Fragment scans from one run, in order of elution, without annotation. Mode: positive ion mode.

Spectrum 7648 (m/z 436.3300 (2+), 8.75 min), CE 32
81.0700/120
84.0809/424
98.0961/178
99.0808/108
112.1122/902
113.1152/121
123.0800/73
129.1392/299
134.7100/62
159.0836/62
203.2238/82
297.1826/91
299.1984/122
315.1974/115
355.1893/250
409.3077/88
417.8319/96
418.3094/184
418.8128/117
426.8200/623
427.3235/788
427.8182/315
436.3336/1000
521.4421/162
522.1190/70
537.4393/70

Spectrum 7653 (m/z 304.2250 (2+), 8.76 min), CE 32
58.0656/354
72.0812/137
84.0808/649
98.0966/244
103.1228/114
112.1120/960
115.1224/91
129.1389/1000
172.1796/89
202.8748/166
203.2220/562
218.8693/365
220.8847/214
231.1994/92
255.7055/196
264.2186/277
264.7114/374
265.2112/103
273.2254/719
273.7232/325
282.2299/605
282.7320/220
295.2240/109
299.2028/164
304.2284/117
317.2163/92
343.2290/128
387.2159/92

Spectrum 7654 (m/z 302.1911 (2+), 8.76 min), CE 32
110.0720/175
213.1492/43
228.1555/63
247.1809/100
256.0994/86
256.1858/496
256.6868/179
270.1855/91
270.9167/31
274.8505/38
279.1883/1000
279.6897/324
288.9264/43
302.1928/768
384.2963/34
402.3034/35

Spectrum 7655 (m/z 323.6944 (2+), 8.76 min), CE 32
55.0544/129
72.0809/1000
72.9375/123
84.0798/141
110.0713/398
112.1113/148
138.0325/130
185.0956/107
190.8734/211
190.9398/105
208.8830/468
213.0976/283
218.8689/519
220.8811/144
236.8786/131
237.1373/130
258.8611/127
299.2008/249
300.6901/223
301.1948/132
308.9352/421
309.9275/104
312.1679/148
314.6882/182
315.2149/109
317.2117/182
426.2706/292
529.3008/242

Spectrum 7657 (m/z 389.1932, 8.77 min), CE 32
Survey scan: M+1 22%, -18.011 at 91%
100.2710/30
389.1923/1000

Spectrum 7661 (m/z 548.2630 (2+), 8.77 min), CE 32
82.5686/205
86.0975/539
88.5035/186
110.0719/239
201.1238/1000
229.1188/263
322.0933/233
867.4046/243
874.6406/241

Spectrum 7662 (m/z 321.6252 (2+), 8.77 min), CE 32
72.0807/1000
84.0810/558
88.0399/619
113.9655/495
185.3504/531
204.8745/661
208.8876/622
246.1842/530
298.6253/934
302.7892/823
306.9377/616
608.6600/594

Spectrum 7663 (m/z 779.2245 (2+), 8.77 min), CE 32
110.0711/49
129.1031/14
159.0460/20
182.5446/16
191.3036/14
195.3037/16
722.1160/14
779.2191/1000
1535.4240/195
1536.4191/148
1537.4137/92

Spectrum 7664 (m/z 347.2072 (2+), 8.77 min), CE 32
74.0600/757
84.0447/652
107.0788/532
112.1122/1000
250.4867/508
315.8391/722
333.8519/653
463.3083/754
592.3685/934

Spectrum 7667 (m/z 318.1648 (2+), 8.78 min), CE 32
82.2819/18
84.0812/17
112.1134/24
129.1404/21
202.8744/34
218.8683/35
220.8803/38
229.1428/20
276.8947/21
304.9436/33
318.1638/1000
322.9541/20
511.2540/18
613.3413/407
614.3436/89

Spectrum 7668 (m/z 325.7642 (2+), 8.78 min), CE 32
58.0657/123
67.2574/19
75.0918/51
82.5355/20
84.0445/51
84.0806/171
87.8073/23
112.1126/283
113.1153/26
202.8731/39
256.7122/48
279.7177/131
280.2163/43
288.2182/30
288.7228/207
289.2249/70
317.2511/406
317.7542/142
325.7647/1000
448.3060/66
522.3915/211
523.3945/58
593.4694/42

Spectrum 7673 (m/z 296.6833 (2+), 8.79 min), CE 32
73.0467/31
84.0447/146
130.0501/40
225.0438/33
265.0174/64
281.0504/216
281.9098/57
283.0301/218
299.0616/1000
419.3220/39

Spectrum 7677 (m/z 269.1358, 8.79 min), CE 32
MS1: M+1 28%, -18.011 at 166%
84.0443/71
84.0803/107
84.9596/94
112.1124/175
139.0755/67
237.0785/70
251.2073/97
252.2077/81
255.0858/96
260.2147/134
269.1393/1000

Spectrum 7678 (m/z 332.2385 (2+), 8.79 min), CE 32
62.6648/240
68.0134/231
72.0805/292
84.0811/939
89.1078/223
112.1126/759
129.1395/1000
154.0871/328
218.8651/357
299.1985/491
323.2352/597
336.9396/312
363.9028/279
401.1921/261
647.2833/240

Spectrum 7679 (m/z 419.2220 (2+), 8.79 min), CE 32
59.1178/55
72.0807/198
84.0809/70
86.0963/109
110.0716/1000
110.2880/61
125.0533/60
130.0661/61
134.6070/57
139.0499/63
213.0975/226
302.7689/64
319.9746/77
345.7168/98
359.7090/88
397.2263/528
397.7256/252
454.2810/86
482.2888/90
553.3544/128
581.3539/155

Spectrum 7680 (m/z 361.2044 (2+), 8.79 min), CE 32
58.3485/410
84.0445/1000
112.1127/442
302.7995/515
463.3147/856
468.5266/473

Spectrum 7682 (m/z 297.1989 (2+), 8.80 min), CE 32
84.0446/110
130.0501/65
265.0180/67
281.0509/185
283.0311/183
285.0460/31
299.0619/1000
300.0632/64
419.3263/39

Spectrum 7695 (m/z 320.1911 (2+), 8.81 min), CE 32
95.0303/37
101.2368/35
110.0723/145
131.0498/42
219.8701/78
221.8845/82
265.1808/115
274.1856/762
274.6874/226
297.1886/1000
297.6902/376
320.1919/815

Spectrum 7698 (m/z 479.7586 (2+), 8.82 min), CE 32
72.0809/136
84.0445/349
86.0965/383
101.0712/87
102.0550/154
129.0657/68
130.0503/166
141.1025/56
148.0605/306
156.1024/67
185.1649/115
199.1799/71
201.1235/1000
202.1262/68
213.1593/118
227.1739/41
229.1183/505
240.0987/99
241.0817/186
243.1346/62
258.1085/182
259.0927/126
276.1191/107
328.1868/339
352.1133/104
370.1265/45
388.1380/47
441.2685/139

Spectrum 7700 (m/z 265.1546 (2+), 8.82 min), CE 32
71.0862/78
81.0697/67
84.9591/81
86.0959/87
99.0802/56
110.0713/284
156.0766/66
176.0929/77
190.0953/56
199.0998/56
202.9859/179
208.8824/62
220.9952/301
224.1429/118
227.4499/97
227.9508/61
232.9960/130
233.1463/367
233.6471/65
237.9073/137
242.1519/322
249.1181/243
249.6175/94
251.0094/137
256.1501/859
256.6504/233
265.1525/1000
302.7908/71

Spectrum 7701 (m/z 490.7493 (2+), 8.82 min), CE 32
72.0809/92
86.0964/192
141.1024/57
156.1021/102
183.1133/31
185.1651/53
201.1236/1000
202.1267/57
229.1183/301
298.0997/70
328.1863/79
427.1425/39
449.2753/60
477.2661/38
495.2801/50
524.2696/55
540.2271/129
623.3373/54
653.3122/216
654.3135/50
752.3803/387
753.3844/110

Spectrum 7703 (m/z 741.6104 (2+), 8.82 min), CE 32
110.0714/1000
156.0774/106
159.0480/111
195.0875/105
240.0965/94
251.1509/112
267.1172/113
269.1622/194
381.1709/613
381.6713/143
417.1732/106
423.7123/95
437.7127/393
438.2131/119
487.2510/286
487.7451/92
543.7812/120
761.3391/187
874.3964/224
882.8812/108
883.3804/96
903.9161/149
939.4374/178
939.9286/194
960.4642/135
973.4758/140
996.0057/106
996.4720/140

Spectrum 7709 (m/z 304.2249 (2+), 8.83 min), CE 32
58.0653/233
84.0809/593
98.0963/228
103.1227/79
112.1124/1000
127.1244/97
129.1389/792
169.1026/80
172.1816/106
201.8661/88
202.8727/90
203.2232/610
218.8664/339
220.8852/290
229.2424/99
255.7061/217
264.2196/167
264.7130/281
273.2252/583
273.7219/326
282.2311/588
282.7325/335
299.2012/118
317.2157/110
343.2291/222
356.2553/112
387.2133/166
392.2852/100

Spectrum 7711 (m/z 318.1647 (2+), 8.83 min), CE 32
109.8758/109
112.1120/166
202.8725/217
218.8678/251
220.8847/209
302.7847/177
318.1599/1000
320.6872/109
613.3346/516

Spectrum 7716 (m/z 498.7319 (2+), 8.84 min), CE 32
84.0446/119
86.0963/57
101.0713/34
102.0549/93
201.1236/38
282.6595/56
289.6646/115
290.1670/43
347.1782/70
353.6963/31
354.1907/68
368.1865/51
369.6872/33
376.6973/94
377.1978/29
384.6790/32
411.2095/41
411.7015/59
425.2074/61
425.6989/68
432.7072/29
434.2101/203
434.7099/74
441.2174/152
441.7230/60
489.7256/42
490.2181/118
498.7324/1000

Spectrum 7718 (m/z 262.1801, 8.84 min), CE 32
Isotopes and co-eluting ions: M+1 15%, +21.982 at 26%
84.9595/25
148.0759/8
174.8997/15
177.0805/6
192.9107/9
248.9008/17
248.9606/7
262.1805/1000

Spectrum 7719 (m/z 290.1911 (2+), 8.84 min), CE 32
60.2736/273
63.8902/229
81.0269/263
84.9593/352
87.0555/388
128.8330/213
140.0306/262
168.8493/263
203.8842/314
211.1481/578
214.6709/271
218.8685/1000
219.6585/883
220.1556/437
220.8834/288
228.6662/818
233.6577/354
234.9021/275
258.0545/270
276.0617/302
419.3248/401
465.3272/256

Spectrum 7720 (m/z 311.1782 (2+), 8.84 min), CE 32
71.0854/151
84.0446/671
85.0287/377
99.0801/156
102.0552/312
110.0716/963
156.0776/767
159.1170/382
176.0812/279
191.6461/136
208.8822/141
221.1039/547
249.0980/991
264.8736/184
267.1088/1000
268.1101/163
273.2203/231
279.1702/171
285.1205/216
291.2316/861
293.1669/840
293.6678/246
296.9166/303
301.2149/291
302.1682/151
319.2272/174
446.3007/256
474.2927/162

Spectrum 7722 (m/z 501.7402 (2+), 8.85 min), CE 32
75.4139/51
79.2639/56
84.0450/89
86.0966/160
110.0710/64
112.1127/73
201.1249/121
501.7432/1000
826.5688/71
851.4288/78
980.4755/215
981.4930/108

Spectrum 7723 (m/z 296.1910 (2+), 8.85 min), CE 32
83.1916/32
95.8803/34
112.1130/32
141.2353/30
177.8657/69
190.8723/40
195.8753/105
201.8634/90
207.8796/42
213.8854/89
219.8763/43
225.8855/77
236.8775/35
250.1857/162
250.6867/59
250.8819/38
251.8666/92
263.9007/63
266.9998/63
273.1883/220
273.6925/44
281.0546/213
281.9117/241
283.0293/210
296.1936/110
299.0626/1000
356.5795/35
546.6796/32

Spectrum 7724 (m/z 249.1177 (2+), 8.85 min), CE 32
84.9606/743
86.0967/1000
94.5490/318
99.0808/468
136.7387/313
174.9014/538
186.9709/383
188.9693/647
200.6114/519
202.8973/775
202.9826/497
208.8848/407
220.9069/718
227.4521/483
234.9586/917
235.0958/450
302.7643/521
302.8356/384
344.8856/362
384.1412/370
442.0337/363

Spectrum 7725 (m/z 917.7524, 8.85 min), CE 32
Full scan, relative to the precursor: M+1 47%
70.0652/283
84.0447/286
86.0962/658
110.0714/1000
225.0971/361
491.3749/272

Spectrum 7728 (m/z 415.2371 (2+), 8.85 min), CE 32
72.0807/168
84.0443/257
84.4834/66
86.0964/471
102.0552/198
104.4943/75
130.0499/462
147.0769/621
156.1017/77
185.1652/97
201.1233/1000
202.1272/75
213.1601/179
227.1759/106
229.1188/509
241.0835/116
243.1354/74
258.1064/121
328.1868/325
357.4897/75
441.2709/75
531.5436/74

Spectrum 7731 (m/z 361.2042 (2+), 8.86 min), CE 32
51.7733/154
59.8880/140
68.1415/139
69.3566/137
84.0445/1000
84.0795/185
88.0396/162
92.5781/132
102.0552/144
104.7993/157
110.0712/153
112.1123/146
253.0939/198
463.3196/525
574.3458/188

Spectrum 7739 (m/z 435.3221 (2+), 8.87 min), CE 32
79.0534/71
81.0698/90
84.0808/360
98.0971/114
99.0800/83
100.9476/76
112.1121/871
129.1391/280
155.0889/73
254.8189/76
268.2149/84
279.8579/84
299.2009/85
302.7365/75
408.7901/77
417.3123/127
417.8075/275
426.3169/1000
426.8120/649
427.3167/126
631.3791/87
723.4995/84

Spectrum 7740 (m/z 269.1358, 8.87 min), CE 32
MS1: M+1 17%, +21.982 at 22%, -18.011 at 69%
84.9599/53
109.1136/29
112.1127/40
181.0832/30
222.9010/32
241.0251/33
256.9604/45
269.1364/1000

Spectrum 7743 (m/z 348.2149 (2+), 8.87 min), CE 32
52.4059/361
74.0598/886
84.0444/770
96.6177/442
333.8542/1000

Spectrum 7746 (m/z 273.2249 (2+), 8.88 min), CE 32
67.9349/63
68.2870/102
68.2954/86
84.9597/64
183.9104/53
184.9017/63
188.8965/69
200.9177/67
201.8650/72
202.8730/113
202.9122/474
203.8810/50
218.8693/291
219.8750/83
220.8850/270
220.9253/62
230.9076/184
234.8994/49
237.0578/90
240.8902/143
248.9176/47
258.9002/1000
259.9032/109
447.2732/45

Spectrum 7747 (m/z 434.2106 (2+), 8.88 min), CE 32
84.8175/319
112.1127/391
434.2074/1000

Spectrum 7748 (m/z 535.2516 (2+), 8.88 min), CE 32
84.0445/371
86.0965/1000
101.0705/106
102.0549/170
110.0708/211
129.0655/81
130.0497/145
148.0607/258
195.0845/62
199.1791/68
240.0951/107
241.0823/141
258.1105/249
259.0939/158
267.1133/106
276.1195/111
381.1701/571
381.6696/142
388.1355/82
423.7131/121
437.7108/448
438.2090/150
487.2464/569
487.7504/218
543.7889/240
544.2853/120
761.3342/107
973.4683/125

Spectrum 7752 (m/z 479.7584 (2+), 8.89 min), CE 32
72.0800/151
74.4193/172
84.0445/301
86.0961/556
148.0599/224
199.1804/169
201.1220/1000
229.1184/685
328.1856/421

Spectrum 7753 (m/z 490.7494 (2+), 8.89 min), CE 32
72.0808/256
84.0805/163
86.0970/188
110.0713/776
123.5617/118
137.0459/581
138.0471/206
149.8017/118
156.0770/252
201.1231/1000
229.1191/299
300.2047/166
364.4753/131
444.2810/741
472.2669/491
653.3110/242
752.3705/276

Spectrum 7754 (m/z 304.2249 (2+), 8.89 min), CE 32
84.0803/428
90.9059/139
112.1120/473
129.1396/229
135.2662/152
135.3887/162
202.8745/369
203.2232/287
218.8694/1000
219.6661/170
220.8844/628
229.1612/181
259.1390/168
259.8766/148
282.2328/241

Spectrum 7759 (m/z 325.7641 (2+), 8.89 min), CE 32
58.0655/123
62.3768/31
72.0808/82
72.6968/33
84.0812/185
110.0719/42
112.1120/246
129.1404/51
202.8751/71
220.8849/47
256.7147/42
260.3552/36
279.7192/109
288.7256/273
289.2253/72
296.9575/50
317.2508/461
317.7528/134
325.7645/1000
381.9606/39
448.3102/60
449.3252/37
522.3875/216
523.3887/52
532.3189/38
593.4576/77

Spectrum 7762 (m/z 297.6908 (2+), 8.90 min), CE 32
73.0467/148
84.0444/497
130.0499/242
185.0600/51
203.8663/57
208.8844/52
225.0432/78
234.1663/56
253.8649/155
259.1434/109
261.1400/92
265.0191/287
266.0227/59
267.0017/162
268.9578/84
281.0513/723
282.0526/168
283.0319/625
283.9197/72
284.0309/181
285.0497/72
300.0627/1000
336.2550/55
401.3183/73
419.3214/222
420.3258/60
429.3148/53
465.3302/56

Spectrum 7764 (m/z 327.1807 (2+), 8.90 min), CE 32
84.0446/417
86.0968/1000
96.0473/198
98.9844/740
105.3876/189
112.1125/230
136.0765/479
156.0765/408
174.9937/355
189.1243/206
190.1678/186
217.7396/175
304.6060/228
313.2060/354
327.1804/346
382.0359/294

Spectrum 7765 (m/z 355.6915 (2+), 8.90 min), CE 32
83.3497/192
84.9588/182
86.0956/219
94.5689/174
110.2595/167
136.0756/215
170.2125/169
261.0226/1000

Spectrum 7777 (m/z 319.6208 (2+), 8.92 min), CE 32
84.0445/271
86.0965/349
102.0553/74
110.0713/35
129.0658/61
130.0498/54
202.8736/31
206.5915/36
218.8680/39
220.8839/44
255.5914/72
264.1058/128
264.6085/26
271.0978/42
273.1778/84
273.6794/26
283.0248/49
296.1809/155
296.6841/61
299.0887/25
310.6172/26
317.0989/28
319.6205/1000
322.9502/24
366.0602/82
412.1741/44
422.1598/25
525.1523/66

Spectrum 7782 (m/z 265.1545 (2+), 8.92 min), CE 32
52.3555/133
55.7758/125
72.8460/143
83.9753/135
84.9599/328
110.0712/693
120.1054/132
122.8808/142
124.0079/180
156.0766/753
167.0928/223
195.0883/336
202.9854/704
205.0833/440
208.8834/312
213.0986/608
219.9019/169
220.9952/874
227.4491/224
232.9981/572
236.4602/188
236.8760/169
237.9095/324
238.9711/209
251.0078/573
256.1501/641
265.1567/1000
299.2020/817

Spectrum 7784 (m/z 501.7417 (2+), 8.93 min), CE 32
72.0809/885
74.0600/675
84.0446/151
86.0963/367
119.0812/529
136.0761/603
165.0546/518
182.0813/1000
195.0776/167
230.1149/281
281.1496/144
303.1320/126
366.2376/150
367.1239/153
462.7023/132
468.1718/146
496.1643/186
501.7415/236
529.3055/127
609.2473/188
658.3430/146
694.3353/348
722.3383/534
723.3331/160
773.3664/511
774.3683/205
793.3975/203
821.4020/354

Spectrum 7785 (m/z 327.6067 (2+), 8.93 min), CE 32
84.0445/492
84.0807/35
86.0965/1000
87.1001/45
98.9844/70
102.0549/119
130.0497/38
132.1027/100
155.9724/34
271.0003/38
292.0372/210
295.5997/125
298.9973/64
304.1108/33
304.6050/248
305.1066/78
310.0496/37
318.6013/62
319.1069/41
327.6059/298
364.0241/230
365.0246/34
382.0339/211
382.1390/37
400.0507/32
410.0302/129
428.0395/75
495.1247/35

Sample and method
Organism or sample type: Homo sapiens
Acquired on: Thermo Q Exactive HF-X Orbitrap
Birth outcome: Not-live birth
Material: seminal plasma
Clinical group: low semen quality
Sample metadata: seminal quality: LSQ
Data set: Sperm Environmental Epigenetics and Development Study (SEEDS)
